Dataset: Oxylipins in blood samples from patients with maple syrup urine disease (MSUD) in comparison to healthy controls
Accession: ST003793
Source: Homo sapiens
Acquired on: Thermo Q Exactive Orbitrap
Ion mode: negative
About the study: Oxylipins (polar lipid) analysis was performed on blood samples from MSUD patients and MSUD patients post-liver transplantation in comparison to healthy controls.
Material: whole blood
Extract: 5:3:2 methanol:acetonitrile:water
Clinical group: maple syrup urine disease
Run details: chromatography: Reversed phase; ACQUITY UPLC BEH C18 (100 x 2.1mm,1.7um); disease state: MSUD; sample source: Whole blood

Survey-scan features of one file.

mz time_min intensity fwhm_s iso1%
540.274 4.01 8.4e4 6 -
265.166 4.01 7.3e4 2 -
257.212 4.01 6.5e4 6 -
287.082 4.01 6.2e4 2 -
314.078 4.02 2.2e5 2 -
315.075 4.02 1.4e5 2 -
542.289 4.02 1.0e5 4 36
403.210 4.02 9.9e4 4 23
413.255 4.02 9.9e4 4 -
201.149 4.02 6.7e4 4 -
442.318 4.04 2.4e5 3 24
253.217 4.04 2.2e5 3 18
544.305 4.04 1.6e5 3 29
437.291 4.04 1.1e5 3 25
510.305 4.04 7.3e4 3 -
590.311 4.04 6.7e4 5 -
568.362 4.04 6.6e4 3 -
279.197 4.04 2.9e5 3 18
405.228 4.04 1.2e5 5 29
481.365 4.05 7.4e4 3 -
447.276 4.07 3.9e5 3 32
449.151 4.07 1.7e5 2 19
215.165 4.08 1.6e5 5 16
480.310 4.08 1.2e5 2 40
418.198 4.08 1.1e5 2 -
299.223 4.08 9.1e4 4 -
239.165 4.08 8.5e4 2 -
251.133 4.08 5.5e4 3 -
397.223 4.09 2.2e5 2 22
371.244 4.09 7.7e4 3 -
277.181 4.09 7.2e4 3 -
337.239 4.09 2.0e5 7 22
385.308 4.09 1.4e5 3 22
285.207 4.10 3.7e5 3 20
569.172 4.10 1.2e5 2 24
514.258 4.11 2.0e5 3 30
492.333 4.11 1.4e5 2 34
303.233 4.11 1.4e5 3 22
549.307 4.11 7.5e4 2 -
205.123 4.11 5.6e4 3 -
